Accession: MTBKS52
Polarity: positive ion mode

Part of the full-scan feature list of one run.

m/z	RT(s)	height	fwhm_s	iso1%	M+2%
689.416	780	3.3e1	5	45	-
720.865	780	2.3e1	4	113	-
770.510	780	4.7e1	3	-	-
718.353	780	2.2e1	5	-	-
464.220	781	6.6e1	4	52	-
900.471	781	4.8e1	3	-	-
904.500	781	4.7e1	4	-	-
855.497	781	4.7e1	5	-	-
464.707	781	3.0e1	6	-	-
930.432	781	2.5e1	3	-	-
633.399	781	2.4e1	4	-	-
271.085	781	9.5e1	3	-	-
588.356	781	9.4e1	5	-	-
829.436	781	7.2e1	3	45	-
926.422	781	7.0e1	4	77	-
855.510	781	6.1e1	5	43	-
789.406	781	5.4e1	3	-	-
869.444	781	4.7e1	5	-	-
900.988	781	3.6e1	5	-	-
425.288	781	2.8e1	4	-	-
489.357	781	2.3e1	4	-	-
588.364	782	9.9e1	3	-	-
271.081	782	7.8e1	5	17	48
622.367	782	5.7e1	4	-	-
1029.374	782	2.4e1	5	-	-
667.397	782	2.4e1	7	-	-
141.958	783	2.5e1	6	-	-
182.963	784	2.9e1	10	-	-
141.985	784	2.6e1	3	-	-
634.433	785	2.3e1	5	-	-
742.469	786	8.3e1	3	40	-
466.717	786	6.3e1	6	53	-
770.492	786	3.2e1	2	-	-
931.431	786	2.8e1	3	-	-
563.390	786	2.7e1	3	-	-
689.421	786	2.4e1	4	-	-
694.448	787	6.0e1	3	-	-
827.427	787	5.8e1	3	53	109
927.441	787	5.6e1	4	-	-
975.440	787	4.6e1	3	-	-
900.970	787	3.9e1	4	-	-
968.428	787	2.3e1	3	-	-
335.150	787	7.4e1	4	-	-
466.711	787	6.4e1	10	52	-
812.458	787	5.1e1	4	43	28
903.469	787	4.9e1	4	-	-
464.213	787	4.8e1	6	-	-
977.437	787	2.7e1	9	-	-
789.404	787	2.2e1	3	-	-
901.477	788	1.0e2	4	-	-
929.431	788	4.4e1	4	-	-
423.268	788	2.5e1	4	-	-
487.334	788	2.5e1	4	-	-
336.266	788	2.2e1	4	-	-
279.196	788	7.3e1	3	-	-
714.476	788	2.2e1	4	-	-
261.219	789	4.7e1	6	-	-
682.346	789	2.8e1	4	-	-
336.253	789	2.2e1	6	-	-
489.163	792	3.2e1	8	-	-
891.470	793	3.2e1	7	-	-
925.425	793	2.8e1	8	71	-
493.157	793	5.2e1	7	33	-
925.407	793	3.9e1	4	-	-
155.010	793	2.7e1	4	-	-
263.235	794	9.7e1	9	-	-
184.988	794	5.1e1	13	-	-
245.226	794	3.0e1	3	-	-
488.161	794	2.5e1	6	-	-
110.018	794	2.3e1	19	-	-
463.299	794	2.3e1	4	-	-
591.089	795	2.8e1	9	-	-
264.240	795	2.4e1	9	-	-
112.516	796	2.7e1	22	-	-
140.993	797	3.1e1	16	-	-
158.964	797	2.2e1	3	-	-
515.310	797	3.5e1	4	-	-
313.270	797	3.1e1	2	-	-
749.420	797	2.4e1	4	-	-
458.234	799	2.7e1	7	-	-
140.998	800	3.4e1	4	-	-
143.958	800	4.7e1	15	-	-
335.255	801	3.7e1	8	-	-
354.275	801	3.2e1	4	-	-
158.960	802	2.3e1	6	-	-
261.219	802	5.0e1	4	-	-
338.276	804	5.0e1	4	-	-
141.984	804	3.2e1	15	-	-
182.966	804	2.7e1	8	-	-
779.442	804	2.3e1	7	-	-
184.985	805	5.3e1	42	-	-
376.319	805	2.9e1	5	-	-
336.327	806	7.2e1	5	-	-
141.980	807	3.3e1	5	-	-
140.996	807	2.5e1	4	-	-
491.162	808	3.2e1	3	-	-
112.516	808	2.5e1	17	-	-
745.413	808	2.4e1	4	-	-
536.183	808	3.0e1	4	-	-
158.963	808	2.3e1	5	-	-
747.421	809	2.4e1	3	-	-
895.484	810	4.8e1	4	-	-
338.276	810	4.7e1	6	33	-
464.205	811	2.7e1	6	67	-
749.446	811	2.5e1	3	-	-
1043.437	811	2.5e1	4	-	-
579.190	811	2.3e1	13	-	-
529.381	811	1.1e2	7	-	-
491.273	811	7.8e1	12	-	-
888.519	811	4.9e1	3	-	-
507.258	811	3.9e1	5	-	-
538.186	811	3.4e1	4	-	-
540.185	812	9.8e1	10	-	-
304.972	812	6.7e1	14	-	-
509.284	812	5.3e1	9	-	-
639.125	812	3.2e1	6	-	-
847.514	812	3.1e1	4	-	-
1045.449	812	2.5e1	6	-	-
580.209	812	3.5e1	11	-	-
514.319	812	3.0e1	7	-	-
1121.383	812	2.9e1	5	-	-
917.511	813	8.8e1	14	43	19
290.607	813	8.6e1	15	33	-
336.325	813	7.3e1	4	-	-
473.263	813	6.4e1	6	-	-
291.606	813	5.4e1	9	-	-
780.310	813	3.4e1	7	-	-
712.208	813	3.4e1	7	-	-
539.683	813	2.8e1	7	-	-
947.518	813	9.1e1	8	49	-
1503.719	813	7.0e1	7	66	64
888.534	813	5.5e1	5	52	-
578.193	813	5.5e1	12	-	-
511.727	813	5.2e1	7	-	-
713.199	813	4.9e1	10	44	-
542.188	813	3.9e1	10	-	-
1018.453	813	3.3e1	5	-	-
1020.459	813	2.8e1	8	-	-
709.182	813	2.6e1	4	-	-
988.504	814	1.0e2	7	46	-
537.185	814	6.5e1	14	-	-
512.220	814	5.6e1	10	58	-
918.526	814	4.6e1	8	-	-
968.536	814	3.3e1	5	-	-
1025.442	814	3.1e1	4	-	-
615.401	814	3.0e1	3	-	-
616.402	814	2.6e1	4	-	-
633.407	814	5.4e1	3	-	-
467.269	814	4.6e1	9	-	-
270.594	814	3.7e1	6	-	-
600.416	814	3.2e1	3	-	-
705.834	814	2.6e1	3	-	-
673.424	814	2.5e1	4	-	-
182.964	814	2.4e1	3	-	-
547.396	814	2.4e1	4	-	-
745.413	814	2.3e1	4	-	-
975.447	814	2.2e1	3	-	-
1507.704	814	2.1e1	3	-	-
1013.539	814	2.1e1	4	-	-
271.593	814	2.1e1	12	-	-
511.222	815	1.1e2	10	51	-
1023.447	815	8.0e1	8	-	-
1019.453	815	4.8e1	4	-	-
781.313	815	3.4e1	7	65	-
747.421	815	2.9e1	5	35	-
521.219	815	2.8e1	8	-	-
711.199	815	9.4e1	12	-	-
473.257	815	4.9e1	6	-	-
528.322	815	4.3e1	4	-	-
1121.368	815	2.7e1	3	-	-
539.692	816	2.6e1	5	-	-
973.440	816	3.2e1	9	-	-
291.602	817	3.9e1	3	37	-
639.121	817	3.5e1	5	-	-
300.976	817	3.0e1	4	-	-
537.191	818	4.7e1	7	-	-
243.888	818	2.7e1	7	-	-
484.269	819	3.9e1	5	-	-
140.992	819	3.1e1	7	-	-
263.235	821	5.5e1	6	-	-
457.223	821	4.8e1	5	-	-
141.985	821	2.8e1	7	-	-
704.486	822	2.8e1	2	-	-
243.884	822	3.4e1	9	-	-
277.214	823	9.4e1	3	-	-
376.319	823	4.4e1	4	-	-
550.378	823	2.5e1	2	-	-
335.134	823	2.2e1	3	-	-
607.243	823	7.1e1	4	-	-
338.276	823	3.0e1	11	-	-
457.230	824	5.9e1	11	-	-
491.166	824	3.9e1	5	-	-
140.994	824	3.9e1	7	-	-
482.319	825	4.9e1	5	-	-
747.423	826	6.5e1	5	48	-
563.390	826	3.5e1	5	-	-
545.383	827	7.6e1	5	-	-
781.360	827	2.9e1	4	-	-
391.188	827	2.2e1	4	-	-
545.376	827	7.0e1	5	-	-
546.374	827	6.0e1	5	-	-
145.954	827	2.5e1	20	-	-
243.887	828	3.2e1	8	-	-
101.070	828	2.6e1	15	-	-
539.182	828	2.2e1	8	-	-
263.236	829	4.7e1	9	-	-
633.414	829	2.6e1	5	65	-
491.174	829	3.4e1	4	-	-
280.263	830	3.9e1	4	-	-
184.984	830	6.0e1	5	-	-
284.912	830	2.1e1	8	-	-
182.965	834	3.0e1	12	-	-
243.883	834	3.4e1	7	-	-
115.966	834	2.8e1	3	-	-
599.400	837	3.2e1	3	-	-
184.987	838	6.6e1	11	-	-
140.995	838	5.0e1	9	-	-
508.329	838	3.4e1	4	-	-
115.964	838	3.0e1	9	-	-
143.960	839	5.2e1	29	-	-
617.416	840	9.2e1	4	52	-
616.408	840	6.1e1	3	-	-
633.413	840	7.9e1	4	40	19
615.406	840	5.3e1	5	-	-
141.984	840	4.4e1	31	-	-
491.169	840	2.4e1	8	-	-
383.257	840	2.4e1	4	-	-
184.983	841	5.8e1	3	-	-
111.519	842	6.2e1	65	-	-
186.983	842	3.1e1	7	-	-
182.965	843	2.9e1	14	-	-
245.229	844	6.0e1	4	-	-
355.285	844	1.0e2	4	-	-
411.197	844	4.3e1	3	-	-
599.398	844	3.8e1	3	-	-
245.226	845	5.6e1	5	-	-
383.240	845	2.1e1	3	-	-
184.986	846	6.7e1	7	-	-
143.963	846	4.5e1	4	-	-
284.908	848	2.1e1	4	-	-
610.367	848	8.5e1	3	-	-
375.299	848	5.4e1	3	-	-
715.297	848	3.6e1	4	-	-
301.213	848	3.6e1	4	-	-
320.258	848	3.2e1	4	-	-
137.129	848	2.7e1	3	-	-
491.159	848	2.5e1	3	-	-
223.986	848	2.4e1	4	-	-
333.149	849	9.1e1	4	-	-
243.209	849	5.5e1	6	-	-
339.146	849	5.5e1	3	-	-
332.145	849	5.2e1	5	-	-
616.401	849	4.8e1	4	-	-
949.514	849	3.6e1	2	-	-
123.115	849	3.6e1	4	-	-
223.170	849	3.2e1	4	-	-
235.171	849	3.6e1	4	-	-
109.101	849	3.6e1	4	-	-
195.138	849	2.8e1	4	-	-
1047.610	851	3.1e1	5	74	-
627.345	852	8.8e1	6	-	-
691.402	852	8.2e1	3	-	-
798.530	852	5.2e1	6	58	-
869.306	852	4.7e1	2	-	-
489.350	852	4.3e1	4	-	-
425.280	852	4.3e1	6	-	-
383.192	852	4.2e1	7	-	-
727.404	852	3.7e1	5	-	-
1146.720	852	2.7e1	5	-	-
338.268	852	2.4e1	3	-	-
506.345	852	2.2e1	5	-	-
738.419	853	1.0e2	5	75	-
814.396	853	9.8e1	5	-	-
806.385	853	9.2e1	5	57	-
749.417	853	7.7e1	7	-	-
811.524	853	7.7e1	5	61	-
1449.873	853	7.0e1	3	135	-
465.314	853	6.7e1	5	-	-
513.389	853	6.3e1	7	35	-
1477.855	853	5.8e1	7	85	-
487.342	853	5.8e1	5	-	-
1479.827	853	4.8e1	3	-	-
831.290	853	4.8e1	8	72	-
272.195	853	4.7e1	5	-	-
1094.145	853	4.5e1	4	-	-
771.391	853	4.1e1	6	-	-
1145.698	853	3.9e1	4	-	-
269.079	853	3.5e1	6	-	-
609.358	853	3.4e1	3	-	-
1452.875	853	3.4e1	4	-	-
754.507	853	3.1e1	6	-	-
407.272	853	2.6e1	6	-	-
871.300	853	2.6e1	8	-	-
762.377	853	2.3e1	4	-	-
741.916	853	1.0e2	5	44	-
385.687	853	9.8e1	8	45	-
661.340	853	5.0e1	3	-	-
253.179	853	4.4e1	6	-	-
725.398	853	3.8e1	2	-	-
702.410	853	3.8e1	4	-	-
1577.751	853	3.5e1	3	-	-
650.403	853	2.9e1	9	-	-
1099.627	853	2.6e1	4	-	-
765.382	854	7.3e1	5	-	-
867.314	854	5.6e1	8	-	-
665.399	855	3.3e1	3	-	-
764.377	855	6.3e1	4	-	-
435.271	855	3.0e1	3	-	-
336.163	855	2.4e1	4	-	-
801.428	855	2.4e1	7	-	-
354.274	856	3.9e1	5	-	-
1446.929	856	3.7e1	3	-	-
869.304	856	3.6e1	4	-	-
651.412	856	2.8e1	6	-	-
701.382	856	2.2e1	3	-	-
741.908	856	9.4e1	3	-	-
1450.385	856	5.6e1	3	-	-
833.296	856	4.1e1	4	-	-
750.430	856	3.8e1	3	-	-
735.915	856	3.4e1	3	-	-
514.405	856	3.2e1	4	-	-
1438.948	856	2.9e1	3	101	-
625.319	856	2.2e1	6	-	-
816.382	857	5.2e1	8	-	-
269.173	857	4.4e1	3	-	-
245.228	857	4.1e1	5	-	-
254.086	857	3.9e1	4	-	-
561.828	857	3.4e1	4	-	-
264.242	857	2.3e1	5	-	-
355.283	857	7.8e1	3	-	-
597.398	857	6.0e1	6	-	-
772.399	857	2.2e1	4	-	-
597.386	858	7.5e1	4	-	-
598.400	858	6.6e1	3	-	-
655.401	858	5.5e1	4	-	-
181.121	858	5.5e1	4	-	-
547.392	858	3.8e1	4	-	-
140.993	858	3.6e1	14	-	-
233.151	858	3.4e1	3	-	-
632.400	858	3.3e1	3	-	-
343.222	858	3.0e1	4	-	-
587.408	858	2.7e1	4	-	-
673.414	858	1.0e2	5	-	-
383.254	858	9.0e1	4	-	-
573.389	858	7.6e1	4	47	-
365.247	858	5.1e1	4	-	-
317.208	858	5.1e1	5	-	-
640.414	858	3.6e1	4	-	-
654.406	858	3.4e1	3	-	-
636.404	858	2.8e1	4	-	-
233.155	858	2.4e1	5	-	-
143.958	859	6.3e1	6	-	-
115.965	859	2.7e1	27	-	-
245.877	860	2.2e1	5	-	-
186.979	861	3.2e1	13	-	-
143.960	861	5.9e1	24	-	-
141.983	861	4.2e1	7	-	-
506.252	862	3.3e1	3	-	-
337.276	862	3.4e1	5	-	-
711.471	862	2.8e1	4	-	-
243.884	863	4.4e1	17	-	-
537.181	863	2.2e1	4	-	-
613.216	864	2.9e1	9	-	-
417.237	864	2.5e1	5	-	-
223.989	865	2.3e1	7	-	-
633.419	866	3.4e1	6	-	-
601.414	867	2.9e1	5	-	-
600.409	867	2.3e1	8	-	-
367.189	868	5.2e1	3	-	-
111.519	868	4.7e1	21	-	-
578.189	868	3.0e1	6	-	-
369.184	868	2.5e1	4	-	-
352.318	869	5.3e1	4	34	-
527.238	869	2.9e1	5	-	-
182.968	869	2.7e1	5	-	-
685.113	869	2.2e1	6	-	-
374.303	869	2.6e1	5	-	-
541.190	870	8.9e1	3	-	-
639.120	870	3.8e1	9	-	-
433.230	871	3.1e1	4	-	-
337.273	871	2.4e1	7	-	-
680.489	872	4.1e1	6	-	-
291.608	872	3.2e1	5	-	-
641.108	872	2.7e1	6	-	-
763.460	872	9.6e1	7	-	-
290.608	872	6.0e1	8	-	-
561.400	872	2.2e1	5	-	-
537.192	873	3.7e1	5	-	-
638.435	873	3.0e1	5	57	-
948.512	873	2.3e1	10	-	-
291.605	873	3.5e1	10	-	-
284.915	873	2.6e1	5	-	-
508.489	873	2.3e1	6	-	-
536.184	874	2.8e1	9	-	-
613.204	874	2.5e1	5	-	-
966.536	874	8.7e1	12	79	-
988.515	874	6.3e1	15	-	-
1023.452	874	5.7e1	18	-	-
270.597	874	5.3e1	21	-	-
947.526	874	4.9e1	12	-	-
